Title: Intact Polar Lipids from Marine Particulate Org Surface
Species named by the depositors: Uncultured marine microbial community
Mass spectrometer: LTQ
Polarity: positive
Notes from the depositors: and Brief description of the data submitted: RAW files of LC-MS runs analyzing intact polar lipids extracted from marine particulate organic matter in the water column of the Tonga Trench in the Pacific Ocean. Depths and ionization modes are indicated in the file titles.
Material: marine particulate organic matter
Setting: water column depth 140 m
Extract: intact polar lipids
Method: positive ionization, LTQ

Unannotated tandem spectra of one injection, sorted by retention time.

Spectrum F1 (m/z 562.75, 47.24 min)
{"mz": [540.8307, 221.2177, 267.7073, 399.4074, 223.0087, 176.9721, 165.1534, 518.7548, 294.7781, 209.1689, 199.1411, 487.5087, 290.2309, 443.9276, 420.3375, 547.1987, 210.1893, 217.1940, 242.7624, 458.2638, 341.0942, 541.5751], "relInt": [100, 91, 58, 31, 30, 28, 27, 26, 26, 24, 23, 22, 21, 17, 17, 16, 16, 15, 14, 14, 14, 13]}

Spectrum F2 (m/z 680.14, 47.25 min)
{"mz": [663.3998, 669.7716, 626.9782, 670.4982, 606.9343, 661.8335, 486.8848, 622.9402, 221.2459, 660.6229, 607.8271, 397.0182, 374.8421, 229.7697, 291.1336], "relInt": [100, 34, 14, 10, 4, 3, 3, 3, 3, 3, 2, 2, 2, 2, 2]}

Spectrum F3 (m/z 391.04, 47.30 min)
{"mz": [148.9764, 279.0562, 166.9302, 372.0098, 112.9343], "relInt": [100, 37, 25, 12, 6]}

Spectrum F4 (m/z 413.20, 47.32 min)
{"mz": [301.1292, 216.9646, 217.9952, 302.1822, 188.9149, 170.8866, 394.1638, 219.0644, 395.1866, 353.0594], "relInt": [100, 20, 15, 12, 9, 8, 4, 4, 4, 2]}

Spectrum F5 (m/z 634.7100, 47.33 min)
{"mz": [562.7075, 563.4590, 625.8787, 291.2641, 603.9022, 581.9037, 374.7847, 617.5025, 330.6875, 221.0720, 396.7724, 335.0915, 353.2438, 441.3013, 458.2284, 265.0916, 405.3636, 199.0772, 616.5945, 414.2066, 520.0309, 518.7184], "relInt": [100, 51, 33, 25, 25, 23, 21, 20, 20, 17, 14, 13, 11, 9, 8, 8, 8, 8, 7, 7, 7, 7]}

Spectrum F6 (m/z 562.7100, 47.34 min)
{"mz": [518.9807, 221.1076, 199.1571, 267.8236, 177.0746, 265.0369, 540.7365, 165.1046, 297.1693, 290.2971, 209.1567, 441.1104, 385.4252, 377.3582, 333.7606, 175.1702, 359.1487, 245.8893, 163.1369, 209.9005, 243.1158, 341.7188], "relInt": [100, 96, 95, 67, 59, 53, 49, 48, 45, 42, 39, 34, 32, 31, 29, 27, 26, 25, 23, 23, 22, 20]}

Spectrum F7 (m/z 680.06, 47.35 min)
{"mz": [669.9280, 606.9440, 661.5038, 663.3311, 662.3533, 660.6846, 352.8389, 291.1816, 330.8478, 317.3543, 221.1034, 542.6746, 608.0349, 251.7817, 626.1464, 308.9422, 625.3139, 635.1334, 648.0364, 623.3322, 383.7745, 633.7986], "relInt": [100, 18, 16, 12, 10, 10, 9, 7, 7, 7, 6, 6, 6, 5, 5, 4, 4, 4, 4, 4, 4, 4]}

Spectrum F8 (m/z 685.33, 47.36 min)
{"mz": [428.9571, 341.0258, 430.0237, 355.1047, 342.0383, 431.0692, 630.9750, 356.0539, 267.0139, 343.0831, 628.9647, 629.9722, 325.0690, 281.1640, 444.9832, 357.0840, 359.7678, 221.1229, 666.7488], "relInt": [100, 42, 34, 20, 12, 11, 9, 7, 5, 4, 4, 3, 3, 3, 3, 2, 2, 2, 2]}

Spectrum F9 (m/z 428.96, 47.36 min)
{"mz": [340.9904, 341.9350, 358.6669, 359.7272], "relInt": [100, 20, 12, 2]}

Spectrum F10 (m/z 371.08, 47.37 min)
{"mz": [328.9712, 194.9932, 310.9876, 353.0596, 294.9798, 268.8690, 330.0558, 252.8135, 116.9451, 314.1351, 354.1158, 234.9463, 287.0211, 203.0065, 256.9866, 325.3173, 196.0685], "relInt": [100, 41, 28, 25, 13, 9, 6, 3, 3, 3, 3, 3, 3, 3, 3, 3, 2]}

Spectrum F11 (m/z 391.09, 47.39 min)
{"mz": [149.0165, 279.0564, 166.8836, 371.9383, 112.9139, 259.7235], "relInt": [100, 37, 28, 11, 7, 2]}

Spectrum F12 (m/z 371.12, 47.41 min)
{"mz": [133.0943, 177.0014, 327.3550, 283.1830, 221.0506, 311.2016, 352.8028, 265.0831, 308.7177, 314.2405, 325.1927, 239.2410, 175.0964, 194.7864, 238.2920, 328.8054, 219.2171, 130.9210, 274.0285, 287.1228, 148.1299, 172.7943], "relInt": [100, 89, 69, 35, 32, 19, 15, 15, 11, 10, 10, 8, 7, 7, 7, 6, 6, 5, 3, 3, 3, 3]}

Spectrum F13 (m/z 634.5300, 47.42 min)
{"mz": [562.8736, 291.1442, 581.9413, 308.8228, 374.7920, 221.1683, 617.4254, 625.7811, 603.7330, 335.1876, 317.2228, 353.1724, 265.0384, 405.3167, 397.2132, 604.3760, 243.0614, 361.2968, 418.6740, 502.2220, 599.1535, 199.0726], "relInt": [100, 27, 19, 14, 14, 14, 13, 11, 10, 9, 8, 8, 8, 7, 7, 7, 6, 6, 6, 5, 5, 5]}

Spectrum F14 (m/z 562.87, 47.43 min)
{"mz": [311.6844, 540.7249, 251.8151, 420.3018, 221.0431, 376.0274, 243.1061, 273.8622, 264.9017, 208.9675, 165.1589, 459.0460, 282.2597, 541.3267, 518.6603, 493.4134, 172.9808, 239.0841, 163.0829, 472.7133, 309.1160, 300.3031], "relInt": [100, 92, 82, 72, 57, 57, 54, 49, 48, 46, 45, 45, 42, 42, 37, 31, 31, 30, 25, 25, 25, 23]}

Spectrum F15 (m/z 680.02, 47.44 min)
{"mz": [669.9688, 663.2950, 661.4067, 662.3461, 606.6954, 607.3661, 309.1625, 622.9420, 317.3613, 567.2820, 291.2903, 618.9572, 493.7123, 485.1812, 265.1533, 660.5345, 330.6649, 397.3080, 542.8038, 591.2892, 604.6838, 636.6356], "relInt": [100, 32, 22, 20, 18, 16, 12, 12, 10, 9, 8, 7, 7, 7, 7, 7, 7, 6, 6, 6, 6, 6]}

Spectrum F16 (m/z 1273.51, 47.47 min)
{"mz": [1235.6990, 1245.7354, 1233.8868, 1249.9731, 1208.0837, 1226.0737, 1171.2915, 1180.5598, 1271.7092, 1237.2218, 1231.7115, 1254.7981, 1244.0248, 1227.0741, 1249.2063, 1173.7031, 1240.6943, 1112.6497, 1189.2068, 1255.5747, 1043.6207, 1155.2870], "relInt": [100, 75, 73, 73, 70, 56, 54, 53, 53, 50, 49, 47, 45, 44, 43, 39, 34, 34, 31, 30, 29, 28]}

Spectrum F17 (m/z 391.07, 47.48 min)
{"mz": [148.9362, 279.0203, 166.9302, 260.7364, 371.9924, 113.0072], "relInt": [100, 36, 26, 11, 11, 8]}

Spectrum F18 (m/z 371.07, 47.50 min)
{"mz": [177.1503, 132.9811, 283.1612, 265.1297, 353.1386, 352.0207, 329.0115, 255.9507, 221.1002, 308.7131, 327.0559, 341.2350, 310.9213, 249.9995, 268.9749, 195.1407, 184.0591, 257.0569, 286.8577, 131.0579, 245.0374, 335.0944], "relInt": [100, 62, 50, 34, 27, 26, 22, 20, 17, 14, 13, 10, 9, 9, 7, 6, 6, 5, 5, 5, 5, 4]}

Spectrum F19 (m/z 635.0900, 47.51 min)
{"mz": [562.9205, 625.8279, 352.7737, 581.9200, 374.8129, 604.0044, 563.9304, 291.2574, 330.7523, 221.1523, 251.7420, 617.1959, 308.7903, 295.6801, 441.1397, 616.5488, 397.2336, 335.1757, 418.7137, 177.1026, 272.7878, 265.1583], "relInt": [100, 81, 23, 23, 21, 20, 20, 18, 17, 15, 15, 13, 13, 12, 11, 10, 9, 8, 8, 7, 6, 5]}

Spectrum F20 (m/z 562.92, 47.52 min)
{"mz": [541.0971, 177.0414, 265.0758, 199.1756, 519.0388, 289.7700, 385.2321, 311.8342, 208.8965, 165.0926, 429.2026, 473.0975, 359.1636, 166.0626, 352.9796, 508.3875, 309.1422, 450.3530, 229.8281, 296.0909, 376.2352, 520.6751], "relInt": [100, 77, 66, 57, 51, 51, 44, 36, 29, 28, 28, 27, 26, 25, 24, 23, 23, 21, 21, 21, 20, 19]}

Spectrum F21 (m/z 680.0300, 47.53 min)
{"mz": [669.9368, 661.4046, 662.4554, 623.2748, 607.0170, 663.4271, 625.8103, 647.7618, 671.0231, 660.6621, 573.1856, 291.0985, 401.2793, 317.3118, 383.7778, 608.1948, 308.8810, 529.0272, 352.9879, 265.1711, 418.6993, 543.8857], "relInt": [100, 32, 26, 19, 15, 12, 8, 8, 8, 7, 7, 6, 6, 6, 6, 6, 6, 6, 6, 5, 5, 5]}

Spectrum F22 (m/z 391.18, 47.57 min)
{"mz": [148.9215, 278.9280, 166.9293, 371.9712, 112.9532], "relInt": [100, 37, 27, 8, 7]}

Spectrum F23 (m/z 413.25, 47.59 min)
{"mz": [301.0976, 216.9709, 217.9720, 302.2018, 188.8781, 170.9689, 395.0710, 219.0704, 394.0446, 277.9490], "relInt": [100, 24, 18, 11, 10, 6, 4, 2, 2, 2]}

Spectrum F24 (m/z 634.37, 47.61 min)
{"mz": [562.9106, 352.8206, 291.2167, 603.9940, 330.6752, 581.8790, 221.0509, 308.8264, 617.1857, 317.3725, 335.1299, 397.2567, 485.0615, 418.4799, 361.3564, 608.3690, 177.0602, 264.9780, 243.1308, 440.6677, 247.2233, 458.3344], "relInt": [100, 27, 23, 18, 17, 16, 15, 14, 11, 11, 10, 8, 7, 6, 6, 6, 6, 6, 6, 5, 5, 4]}

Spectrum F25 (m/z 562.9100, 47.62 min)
{"mz": [541.1541, 473.2977, 199.9022, 519.2371, 220.9598, 177.0685, 385.1161, 165.0299, 209.0350, 309.0499, 265.0792, 507.2084, 429.0336, 464.2254, 415.2639, 230.1253, 377.7136, 340.9062, 496.3320, 465.4732, 282.2031, 527.0186], "relInt": [100, 32, 26, 25, 23, 20, 20, 19, 17, 14, 14, 12, 12, 10, 10, 10, 10, 10, 9, 9, 8, 8]}

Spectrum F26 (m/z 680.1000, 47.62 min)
{"mz": [669.9389, 661.2415, 607.0130, 663.3638, 662.4978, 352.7794, 625.8333, 623.1168, 567.2304, 291.2296, 440.3250, 652.6129, 371.3562, 265.0961, 619.2981, 627.0543, 221.1527, 591.2879, 476.3521, 647.9467, 543.9917, 648.6982], "relInt": [100, 31, 30, 29, 19, 10, 9, 9, 9, 8, 7, 7, 6, 6, 6, 5, 5, 5, 5, 5, 5, 5]}

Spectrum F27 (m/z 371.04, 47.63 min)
{"mz": [328.9511, 195.0300, 310.9128, 352.9441, 294.9386, 268.9685, 235.0195, 116.9102, 314.2151, 287.0045, 237.1696, 252.8377, 330.0337, 203.0377, 325.2765, 355.1003, 160.9821], "relInt": [100, 38, 29, 24, 12, 7, 4, 3, 3, 3, 3, 3, 2, 2, 2, 2, 2]}

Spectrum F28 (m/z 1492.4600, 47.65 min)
{"mz": [1430.9133, 1439.3752, 1451.7247, 1465.9982, 1440.4952, 1445.3452, 1461.4000, 1473.0793, 1374.2177, 1378.7588, 1401.6221, 1455.1654, 1413.2926, 1454.3774, 1474.1210, 1435.2511, 1393.0895, 1278.4663, 1448.4417, 1373.4653, 1414.2430, 1459.5477], "relInt": [100, 47, 43, 36, 36, 24, 22, 21, 21, 20, 16, 15, 14, 14, 14, 13, 12, 11, 10, 10, 10, 9]}

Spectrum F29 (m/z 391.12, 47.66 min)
{"mz": [148.9458, 278.9841, 166.9953, 371.9827, 112.9689], "relInt": [100, 36, 27, 10, 7]}

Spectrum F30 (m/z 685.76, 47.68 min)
{"mz": [429.0029, 341.0087, 430.0142, 355.0519, 431.0488, 341.9815, 630.9278, 343.0692, 356.0964, 266.9565, 324.9784, 628.8636, 357.1271, 666.9680, 280.9690, 221.0705, 629.9303, 445.0724, 490.8495], "relInt": [100, 46, 43, 22, 21, 15, 11, 8, 7, 6, 5, 4, 4, 4, 3, 3, 3, 3, 2]}

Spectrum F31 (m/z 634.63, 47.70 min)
{"mz": [562.9442, 352.7331, 625.7083, 330.6915, 291.2744, 603.9383, 221.0448, 581.9588, 617.2776, 308.8499, 564.2819, 317.2618, 335.1000, 265.0543, 440.7184, 608.2641, 616.4623, 292.2111, 397.2772, 572.8452, 199.1925, 518.9750], "relInt": [100, 24, 20, 20, 19, 19, 17, 16, 12, 12, 11, 10, 8, 7, 6, 6, 6, 6, 5, 5, 5, 5]}

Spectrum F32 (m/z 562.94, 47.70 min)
{"mz": [518.8527, 267.8410, 199.1368, 209.1317, 177.0382, 540.9223, 221.0582, 428.9335, 355.4278, 217.2107, 243.0579, 541.5671, 235.0397, 497.3736, 509.1870, 510.7134, 473.2955, 175.1741, 165.0822, 273.9282, 411.1667, 259.1223], "relInt": [100, 86, 67, 64, 57, 53, 51, 46, 45, 42, 41, 37, 37, 36, 35, 32, 32, 32, 29, 29, 28, 27]}

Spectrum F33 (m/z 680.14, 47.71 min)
{"mz": [663.4509, 670.0280, 626.9880, 662.6102, 623.1828, 661.4030, 606.7554, 486.8247, 566.8862, 544.7029, 607.5471, 670.8626, 415.0165, 644.5616, 273.2881, 619.4700, 413.3007, 645.4440, 397.3646, 291.1688, 265.2603, 624.0157], "relInt": [100, 46, 21, 17, 9, 8, 7, 6, 5, 5, 4, 4, 4, 4, 4, 4, 3, 3, 3, 3, 3, 3]}

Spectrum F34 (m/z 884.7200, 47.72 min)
{"mz": [867.4045, 866.2150, 847.8849, 863.0858, 821.2408, 864.9624, 748.7012, 844.3740, 688.5312, 853.3265, 862.1425, 685.3929, 841.5328, 690.9271, 689.4997, 822.8698, 874.3793, 860.1409, 851.9507, 850.9092, 849.7964, 629.4352], "relInt": [100, 100, 72, 53, 52, 49, 45, 44, 36, 32, 30, 30, 30, 29, 28, 28, 28, 26, 26, 25, 23, 23]}

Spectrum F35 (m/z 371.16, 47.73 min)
{"mz": [328.9432, 194.9619, 310.9495, 353.0209, 295.0063, 268.9311, 330.0407, 234.9238, 116.9468, 252.8569, 286.9722, 314.1760, 354.0134, 312.0327, 237.0673, 325.2021, 160.9971], "relInt": [100, 36, 26, 23, 13, 9, 6, 5, 3, 3, 3, 2, 2, 2, 2, 2, 2]}

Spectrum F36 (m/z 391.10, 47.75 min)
{"mz": [148.9435, 278.9845, 166.9993, 372.0018, 112.9796, 259.8401], "relInt": [100, 37, 28, 10, 6, 2]}

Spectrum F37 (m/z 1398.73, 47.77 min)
{"mz": [1371.9973, 1374.5276, 1377.9070, 1131.6995, 1337.3588, 1354.8312, 1371.2836, 1332.7180, 1286.8137, 1380.3582, 1334.4580, 1117.4758, 1361.9375, 1353.3625, 1163.3519, 1206.0074, 1143.4333, 1320.5083, 1369.6141, 1366.5138, 1187.9524, 1381.8350], "relInt": [100, 75, 64, 54, 53, 51, 50, 48, 45, 43, 40, 38, 36, 35, 31, 31, 30, 27, 27, 26, 26, 26]}

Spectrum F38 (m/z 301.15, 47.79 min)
{"mz": [170.9983, 188.9392, 189.9856, 172.0431], "relInt": [100, 95, 11, 8]}

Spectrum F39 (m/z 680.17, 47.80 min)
{"mz": [663.2872, 669.8786, 626.8514, 661.0519, 623.1954, 644.7444, 661.7310, 374.9901, 648.5107, 291.2075, 441.1866, 619.0569, 624.1937, 607.0899], "relInt": [100, 24, 22, 9, 5, 4, 3, 3, 3, 2, 2, 2, 2, 2]}

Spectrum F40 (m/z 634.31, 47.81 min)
{"mz": [562.7162, 330.8150, 563.3531, 291.1550, 352.7153, 221.0786, 603.6970, 396.9669, 617.2284, 317.3240, 582.3500, 581.6398, 335.1172, 546.3577, 375.1769, 518.5991, 418.7458, 564.4531, 199.1635, 309.2257, 616.2716, 572.9620], "relInt": [100, 26, 25, 24, 24, 21, 17, 15, 15, 14, 13, 9, 8, 8, 8, 8, 7, 7, 7, 7, 7, 6]}

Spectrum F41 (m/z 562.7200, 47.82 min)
{"mz": [221.0645, 540.7120, 311.6686, 164.8170, 265.0951, 385.3716, 429.6513, 309.3670, 245.7349, 177.1418, 295.7559, 428.8589, 520.2494, 420.3467, 199.1703, 386.2256, 406.9429, 343.3422, 352.9648, 315.1282, 191.1405, 415.4283], "relInt": [100, 95, 50, 42, 36, 35, 30, 30, 29, 29, 25, 24, 22, 20, 20, 16, 13, 13, 12, 12, 12, 11]}

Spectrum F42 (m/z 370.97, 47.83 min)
{"mz": [328.9903, 194.9686, 352.9550, 310.9553, 294.9579, 268.8061, 324.3364, 235.0654, 116.9841, 314.2252, 252.9656, 203.0867, 325.3762, 237.0968, 286.9488], "relInt": [100, 38, 26, 25, 11, 8, 5, 5, 4, 3, 3, 3, 2, 2, 2]}

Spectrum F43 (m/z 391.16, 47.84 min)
{"mz": [148.9260, 278.9931, 167.0187, 372.0152, 113.0266], "relInt": [100, 40, 26, 8, 7]}

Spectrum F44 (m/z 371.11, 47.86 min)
{"mz": [133.0690, 177.0718, 353.0815, 329.0638, 221.0677, 327.2354, 283.1913, 352.1607, 265.2039, 131.0035, 361.2414, 309.2542, 354.1003, 116.9234, 315.2212, 247.0382, 287.1628, 343.3096, 311.1602, 195.1508, 334.1251, 288.9382], "relInt": [100, 84, 53, 47, 24, 24, 23, 18, 12, 10, 10, 9, 8, 8, 8, 7, 6, 6, 6, 5, 4, 4]}

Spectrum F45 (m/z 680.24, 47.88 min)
{"mz": [663.3829, 669.8047, 626.8512, 662.3811, 661.4068, 670.4451, 620.1818, 542.9384, 623.3428, 633.2911, 607.6236, 486.8519, 619.1381, 564.4100, 652.2938, 611.8317, 339.7668, 291.2049, 617.7016, 648.7807, 567.2888, 543.8477], "relInt": [100, 30, 22, 20, 20, 14, 6, 6, 6, 5, 5, 5, 5, 4, 4, 3, 3, 3, 3, 3, 3, 3]}

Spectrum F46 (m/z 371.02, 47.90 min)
{"mz": [328.9283, 194.9717, 311.0248, 353.0977, 295.0401, 268.8658, 203.1211, 287.0392, 237.0614, 252.7917], "relInt": [100, 29, 27, 22, 9, 5, 3, 3, 3, 2]}

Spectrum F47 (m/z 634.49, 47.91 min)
{"mz": [562.9317, 352.8034, 291.2022, 604.0566, 617.3427, 221.1284, 317.2935, 581.9238, 625.8931, 335.1978, 616.4396, 397.2583, 418.6757, 243.1491, 502.3492, 441.1954, 199.1749, 608.3408, 311.7172, 265.1340, 309.1416, 177.0312], "relInt": [100, 21, 18, 17, 16, 14, 12, 12, 9, 8, 7, 6, 6, 6, 6, 5, 5, 5, 5, 5, 5, 5]}

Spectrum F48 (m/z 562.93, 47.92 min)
{"mz": [221.2647, 541.0591, 518.7925, 251.8836, 209.1609, 165.0993, 274.3398, 353.0371, 243.0270, 295.6967, 428.9755, 333.3079, 235.0365, 198.8945, 497.2256, 473.1691, 331.7331, 422.0121, 315.2350, 453.3990, 323.0364, 264.9705], "relInt": [100, 79, 71, 61, 55, 52, 47, 42, 41, 39, 35, 34, 33, 32, 29, 27, 26, 26, 24, 23, 20, 16]}

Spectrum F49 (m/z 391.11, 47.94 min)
{"mz": [148.9224, 278.9591, 166.9165, 371.9891, 260.8137, 112.9990, 260.0565], "relInt": [100, 37, 26, 11, 10, 7, 4]}

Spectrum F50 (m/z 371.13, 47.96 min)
{"mz": [328.9512, 194.9759, 310.9665, 353.0473, 294.9634, 268.8513, 234.9560, 116.9886, 330.0389, 252.9018, 203.0795, 314.1587, 286.9030, 237.0591, 354.0905, 325.2233], "relInt": [100, 38, 28, 26, 13, 8, 5, 4, 4, 3, 3, 3, 3, 2, 2, 2]}

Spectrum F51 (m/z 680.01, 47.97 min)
{"mz": [669.9120, 662.2792, 663.3113, 661.5045, 660.6889, 647.9268, 617.6694, 623.0588, 567.1811, 397.1970, 607.8180, 625.7876, 627.0771, 485.1370, 291.2657, 606.9742, 632.6689, 353.0526, 519.6050, 652.6448, 544.9164, 542.7956], "relInt": [100, 32, 25, 23, 17, 17, 15, 13, 11, 11, 11, 11, 9, 9, 8, 8, 8, 7, 7, 6, 6, 6]}

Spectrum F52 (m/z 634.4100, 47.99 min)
{"mz": [562.8288, 352.8802, 317.3330, 291.1567, 617.2234, 221.1518, 603.6120, 308.8010, 581.7037, 265.0761, 361.3662, 546.2190, 177.0336, 413.3555, 243.1803, 608.3433, 335.3548, 616.2847, 625.8397, 440.3833, 529.3488, 441.1069], "relInt": [100, 22, 18, 17, 14, 13, 12, 11, 10, 9, 8, 7, 7, 7, 6, 6, 6, 5, 5, 5, 5, 5]}

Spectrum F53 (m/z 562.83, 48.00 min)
{"mz": [289.7490, 541.4396, 239.2461, 209.0377, 221.0332, 325.3546, 385.3405, 517.1455, 540.7320, 259.1034, 264.9797, 165.0427, 518.7582, 288.9277, 419.7357, 308.9899, 267.0074, 271.2469, 210.9481, 217.1817, 353.1950, 295.9349], "relInt": [100, 99, 97, 91, 81, 80, 77, 75, 73, 72, 72, 71, 66, 65, 63, 62, 58, 56, 55, 55, 54, 54]}

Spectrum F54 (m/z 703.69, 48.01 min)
{"mz": [568.7470, 377.8233, 673.2106, 355.8045, 399.6560, 569.3615, 685.4051, 341.0702, 385.1083, 221.0861, 265.0718, 686.4577, 650.7386, 651.8458, 353.2754, 560.9839, 443.6730, 566.7498, 605.0709, 243.2252, 560.1504, 199.1519], "relInt": [100, 47, 46, 42, 39, 39, 35, 35, 33, 33, 30, 30, 26, 20, 17, 16, 16, 16, 14, 13, 13, 13]}

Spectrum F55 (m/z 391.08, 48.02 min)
{"mz": [148.9523, 278.9985, 166.9894, 372.0128, 112.9977], "relInt": [100, 35, 25, 12, 7]}

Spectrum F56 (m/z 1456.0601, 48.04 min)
{"mz": [1430.6829, 1418.8546, 1307.9849, 1414.1403, 1415.7404, 1401.6597, 1295.2920, 1289.5537, 1397.9609, 1392.6501, 1435.8217, 1427.4684, 1400.8945, 1420.1210, 1420.8585, 1032.8975, 1415.1270, 1279.3403, 1410.9358, 1437.2651, 1391.2402, 1028.4624], "relInt": [100, 55, 54, 40, 39, 36, 35, 30, 26, 24, 22, 22, 21, 21, 21, 20, 20, 19, 19, 18, 18, 15]}

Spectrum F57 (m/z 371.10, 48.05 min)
{"mz": [329.0277, 195.0130, 310.9121, 352.9862, 294.9116, 268.8918, 234.9842, 116.9275, 330.0266, 252.8063, 353.9127, 203.0869, 237.1066, 286.9983, 314.2250, 325.2912], "relInt": [100, 37, 27, 25, 10, 8, 5, 3, 3, 3, 3, 3, 3, 2, 2, 2]}

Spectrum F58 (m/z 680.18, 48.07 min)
{"mz": [663.3832, 669.7679, 661.0381, 661.9064, 670.4255, 623.1625, 606.8535, 608.0244, 619.3463, 662.7540, 567.3135, 542.7343, 621.3690, 617.1786, 544.8709, 678.6428, 309.1781, 463.0594, 626.1999, 627.0549, 405.3223, 647.7749], "relInt": [100, 61, 31, 20, 19, 16, 15, 14, 12, 12, 12, 11, 10, 9, 8, 8, 8, 7, 6, 6, 5, 5]}

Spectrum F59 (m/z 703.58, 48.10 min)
{"mz": [568.9068, 221.1366, 686.3619, 251.7269, 650.8374, 377.6608, 385.1920, 685.3506, 341.1381, 672.7787, 399.6644, 265.2211, 651.5471, 308.9977, 273.7346, 679.2996, 199.0485, 243.2813, 684.4850, 272.9940, 421.8926, 537.8978], "relInt": [100, 58, 47, 46, 44, 33, 33, 31, 29, 28, 27, 24, 22, 22, 21, 19, 19, 19, 17, 16, 14, 13]}

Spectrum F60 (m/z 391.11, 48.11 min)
{"mz": [148.9346, 278.9634, 166.9409, 372.0125, 112.8991], "relInt": [100, 36, 26, 12, 7]}
